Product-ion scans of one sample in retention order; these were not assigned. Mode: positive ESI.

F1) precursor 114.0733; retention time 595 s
71.0292:5 72.0808:8 72.9371:100 73.0468:25 90.9477:65 91.0573:99 108.9583:19

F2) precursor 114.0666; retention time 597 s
72.0808:7 72.9372:100 73.0468:26 90.9477:61 91.0574:97 108.9583:18 114.0662:22

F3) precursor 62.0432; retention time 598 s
50.9789:4 51.5713:5 59.5214:12 62.0432:100

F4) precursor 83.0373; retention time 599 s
50.0039:5 55.0545:69 58.9981:8 60.0217:11 60.9579:5 71.0292:100 72.0281:32 77.0082:8 80.0344:66 81.0329:7

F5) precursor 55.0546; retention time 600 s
51.0232:2 53.0025:20 53.0389:37 55.0545:100

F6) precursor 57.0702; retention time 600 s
53.0025:100

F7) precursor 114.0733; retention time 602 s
71.0291:6 72.0809:5 72.9372:88 73.0468:23 90.9477:57 91.0574:100 108.9583:16

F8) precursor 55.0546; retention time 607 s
51.0232:2 53.0026:19 53.0390:41 55.0546:100

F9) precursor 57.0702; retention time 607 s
53.0027:100

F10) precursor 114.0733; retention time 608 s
71.0291:7 72.0808:8 72.9371:85 73.0468:27 90.9476:57 91.0573:100 108.9582:15

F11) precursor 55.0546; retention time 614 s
51.0232:2 53.0026:20 53.0390:39 55.0546:100

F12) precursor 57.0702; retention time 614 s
53.0025:100

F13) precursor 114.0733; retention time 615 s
71.0291:6 72.0808:7 72.9371:81 73.0468:27 90.9477:53 91.0573:100 108.9583:13

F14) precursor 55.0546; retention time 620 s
51.0233:1 53.0026:19 53.0389:39 55.0546:100

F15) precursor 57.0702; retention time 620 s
53.0026:100

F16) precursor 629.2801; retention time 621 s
86.0964:20 193.0723:22 229.0482:8 257.0432:100 342.1324:17 370.1270:38 427.1485:78 512.2377:18 540.2331:14 629.2795:30

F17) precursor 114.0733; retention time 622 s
71.0291:6 72.0808:7 72.9371:69 73.0468:24 80.0344:3 90.9477:45 91.0573:100 108.9583:12

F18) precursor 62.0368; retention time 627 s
56.5392:7 57.4231:8 59.5212:11 62.0369:100

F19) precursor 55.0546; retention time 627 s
51.0233:2 53.0026:19 53.0389:38 55.0546:100

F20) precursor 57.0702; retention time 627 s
53.0026:100

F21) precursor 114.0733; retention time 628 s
71.0292:3 72.0808:7 72.9371:65 73.0468:24 90.9477:45 91.0573:100 108.9582:11

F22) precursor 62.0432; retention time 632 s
59.5214:6 62.0432:100

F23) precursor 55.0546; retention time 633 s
51.0234:1 53.0026:17 53.0389:39 55.0545:100

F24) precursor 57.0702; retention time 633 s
53.0026:100

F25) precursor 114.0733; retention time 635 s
72.0808:6 72.9371:60 73.0468:22 90.9476:38 91.0573:100 108.9582:10

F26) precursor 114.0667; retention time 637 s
71.0291:4 72.0808:6 72.9372:59 73.0468:24 80.0344:3 90.9477:38 91.0574:100 108.9584:11 114.0662:19

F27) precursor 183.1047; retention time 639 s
113.9636:30 118.9675:7 131.9743:18 140.0711:11 141.0787:8 141.9587:11 154.1062:100 155.0904:15 159.9690:14 183.1046:28

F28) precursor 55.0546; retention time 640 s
51.0233:1 53.0026:19 53.0390:38 55.0546:100

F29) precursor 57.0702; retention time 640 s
53.0027:100

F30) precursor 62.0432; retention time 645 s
59.5214:11 62.0432:100

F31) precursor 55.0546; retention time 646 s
51.0233:2 53.0026:22 53.0389:37 55.0546:100

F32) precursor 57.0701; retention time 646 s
53.0027:100

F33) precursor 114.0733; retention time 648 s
71.0291:6 72.0808:6 72.9371:56 73.0468:26 80.0344:3 90.9477:35 91.0573:100 108.9583:9

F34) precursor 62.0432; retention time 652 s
59.5213:8 62.0433:100

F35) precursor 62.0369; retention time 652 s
52.4216:6 59.5213:8 62.0369:100

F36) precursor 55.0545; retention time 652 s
51.0233:2 53.0026:19 53.0389:43 55.0546:100

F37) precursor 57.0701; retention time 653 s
53.0025:100

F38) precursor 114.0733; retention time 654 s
72.0808:5 72.9371:50 73.0468:24 90.9477:32 91.0573:100 108.9583:8

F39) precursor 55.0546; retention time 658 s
53.0026:18 53.0389:42 55.0546:100

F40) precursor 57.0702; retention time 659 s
53.0026:100

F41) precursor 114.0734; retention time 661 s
71.0290:5 72.0808:7 72.9371:65 73.0468:24 90.9477:40 91.0573:100 108.9582:13

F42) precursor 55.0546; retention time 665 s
51.0233:1 53.0026:19 53.0389:36 55.0546:100

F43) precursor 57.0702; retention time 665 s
53.0025:100

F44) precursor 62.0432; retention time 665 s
50.8588:3 54.0377:4 59.5214:7 62.0432:100

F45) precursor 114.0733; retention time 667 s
71.0291:9 72.0808:12 72.9371:100 73.0468:23 86.0713:3 90.9477:65 91.0573:95 108.9583:15

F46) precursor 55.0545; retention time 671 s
51.0233:3 53.0025:19 53.0389:40 55.0545:100

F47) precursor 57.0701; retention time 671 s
53.0025:100

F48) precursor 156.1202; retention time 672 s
72.9372:12 73.9377:13 90.9477:18 105.0731:100 113.9638:22 114.9665:21 131.9746:17 132.9768:10 133.1044:35 150.9693:11

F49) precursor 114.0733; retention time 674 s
68.0496:3 71.0292:10 72.0809:13 72.9371:100 73.0468:20 80.0342:5 86.0713:4 90.9477:64 91.0573:81 108.9583:17

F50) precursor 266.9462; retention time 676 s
186.9898:100 233.8831:4 234.8880:5 247.8819:4 266.9472:12

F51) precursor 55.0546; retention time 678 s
53.0026:19 53.0389:37 55.0545:100

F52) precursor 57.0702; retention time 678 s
53.0026:100

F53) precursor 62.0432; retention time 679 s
50.1789:5 52.5613:5 55.6246:4 59.5213:12 62.0433:100

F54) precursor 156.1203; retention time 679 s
72.9371:18 73.9377:12 77.0416:10 92.0801:9 105.0731:100 113.9637:26 114.9646:23 131.9740:13 132.9753:11 133.1042:30

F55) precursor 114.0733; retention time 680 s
71.0290:7 72.0808:13 72.9371:100 73.0468:19 80.0342:4 86.0714:4 90.9477:59 91.0573:77 108.9583:17

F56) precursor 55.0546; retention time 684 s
51.0234:2 53.0026:19 53.0390:37 55.0546:100

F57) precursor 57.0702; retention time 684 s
53.0026:100

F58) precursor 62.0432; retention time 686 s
51.5300:4 51.6844:4 56.1175:5 59.5213:10 62.0432:100

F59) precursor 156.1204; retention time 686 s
72.9373:20 90.9477:10 105.0729:100 109.9579:8 113.9636:19 114.9649:17 115.9640:7 131.9738:9 132.9756:13 133.1045:41

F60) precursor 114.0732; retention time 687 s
68.0496:4 71.0292:13 72.0808:14 72.9371:100 73.0468:19 80.0343:5 86.0712:3 90.9477:61 91.0573:85 108.9583:16

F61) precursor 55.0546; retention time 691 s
51.0233:2 53.0026:17 53.0390:42 55.0546:100

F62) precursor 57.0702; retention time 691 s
53.0026:100

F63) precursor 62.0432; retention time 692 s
53.1422:4 53.6679:4 60.4249:4 62.0433:100 62.0462:13

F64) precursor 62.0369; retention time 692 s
55.6073:6 59.5076:6 59.5213:7 62.0369:100

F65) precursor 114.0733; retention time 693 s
71.0292:12 72.0808:13 72.9371:100 73.0468:21 80.0343:7 86.0713:4 90.9477:66 91.0574:82 108.9583:16

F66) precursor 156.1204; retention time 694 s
72.9372:21 77.0418:13 90.9476:20 105.0730:100 108.9581:11 113.9635:30 114.9661:15 131.9744:10 132.9762:26 133.1044:38

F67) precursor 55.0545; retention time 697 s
51.0234:2 53.0026:19 53.0390:38 55.0546:100

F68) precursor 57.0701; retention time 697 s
53.0025:100

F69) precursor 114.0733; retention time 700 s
68.0496:3 71.0292:10 72.0809:11 72.9372:100 73.0468:19 80.0344:4 86.0713:3 90.9477:57 91.0574:84 108.9582:15

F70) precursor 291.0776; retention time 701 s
77.0969:2 124.9698:3 140.1473:3 253.1040:14 291.0782:100

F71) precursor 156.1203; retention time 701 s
72.9373:14 77.0415:9 90.9479:8 105.0730:100 113.9638:17 114.9655:15 121.0677:7 131.9743:9 132.9768:10 133.1042:28

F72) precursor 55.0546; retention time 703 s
51.0235:1 53.0026:18 53.0390:41 55.0546:100

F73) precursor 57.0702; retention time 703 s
53.0026:100

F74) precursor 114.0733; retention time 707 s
68.0497:3 71.0291:15 72.0808:14 72.9372:100 73.0468:20 80.0346:5 86.0712:4 90.9477:61 91.0573:85 108.9583:17

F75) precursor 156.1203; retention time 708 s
72.9372:17 77.0417:13 90.9476:7 105.0730:100 113.9638:19 114.9651:11 129.0210:5 131.9743:8 132.9760:9 133.1044:39

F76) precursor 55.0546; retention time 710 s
51.0233:1 53.0026:18 53.0390:37 55.0546:100

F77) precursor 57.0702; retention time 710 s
53.0026:100

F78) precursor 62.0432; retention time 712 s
51.6438:4 59.5212:9 59.5727:5 62.0432:100

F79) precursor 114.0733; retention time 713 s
71.0292:13 72.0809:15 72.9371:100 73.0468:20 73.0648:4 80.0343:5 90.9477:54 91.0011:4 91.0574:88 108.9584:15

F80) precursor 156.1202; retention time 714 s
72.9371:10 73.9376:7 77.0417:11 90.9478:12 105.0730:100 113.9637:17 114.9657:11 131.9740:11 132.9760:13 133.1042:43

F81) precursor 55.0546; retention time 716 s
51.0232:1 53.0025:19 53.0389:38 55.0545:100

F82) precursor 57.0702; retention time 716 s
53.0025:100

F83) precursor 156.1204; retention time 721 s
72.9371:9 93.0366:8 105.0731:100 113.9635:11 114.9661:5 118.0649:10 119.0732:20 131.9744:10 132.9764:8 133.1044:32

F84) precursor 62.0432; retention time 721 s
59.5213:7 59.7745:5 62.0432:100

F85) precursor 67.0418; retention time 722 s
50.4937:27 53.0025:59 53.9978:36 54.0887:24 65.0388:100

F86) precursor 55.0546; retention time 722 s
51.0234:2 53.0025:21 53.0389:41 55.0545:100

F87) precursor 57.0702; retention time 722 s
53.0026:100

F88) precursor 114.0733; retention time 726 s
71.0292:19 72.0808:15 72.9372:88 73.0469:22 80.0344:8 86.0713:3 90.9477:57 91.0011:4 91.0573:100 108.9583:14

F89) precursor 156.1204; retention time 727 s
72.9371:8 77.0418:10 90.9477:11 105.0731:100 113.9639:10 114.9647:7 123.0833:10 131.9743:12 132.9764:10 133.1043:51

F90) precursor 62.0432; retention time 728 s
53.9142:4 55.8060:4 59.5213:7 62.0433:100

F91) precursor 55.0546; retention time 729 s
51.0233:2 53.0026:20 53.0390:34 55.0546:100

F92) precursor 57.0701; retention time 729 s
53.0026:100

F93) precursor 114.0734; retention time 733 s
68.0497:4 71.0292:18 72.0809:14 72.9372:96 73.0468:24 80.0344:8 86.0713:5 90.9477:58 91.0574:100 108.9584:16

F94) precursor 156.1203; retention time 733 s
72.9371:11 77.0417:10 105.0730:100 113.9638:8 114.9652:7 123.0834:6 128.0078:10 131.9740:6 132.9753:10 133.1044:30

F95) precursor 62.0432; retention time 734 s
59.1649:6 59.5214:5 62.0432:100 62.0462:13

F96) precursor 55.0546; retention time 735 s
53.0026:18 53.0390:39 55.0546:100

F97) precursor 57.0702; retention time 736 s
53.0025:100

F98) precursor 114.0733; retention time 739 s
68.0496:4 71.0292:21 72.0808:14 72.9372:80 73.0468:23 80.0345:10 86.0712:3 90.9477:53 91.0574:100 108.9583:13

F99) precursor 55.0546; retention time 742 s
51.0233:2 53.0026:17 53.0389:38 55.0546:100

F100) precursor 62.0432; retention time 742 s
54.5149:4 58.4201:4 59.5215:11 62.0432:100

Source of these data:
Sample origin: Homo sapiens
This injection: material: plasma; method: LC-MS/MS positive, data-dependent MS2 setting IE1
Dataset: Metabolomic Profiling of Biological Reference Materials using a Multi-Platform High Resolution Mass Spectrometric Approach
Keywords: Metabolomics, Biofluid
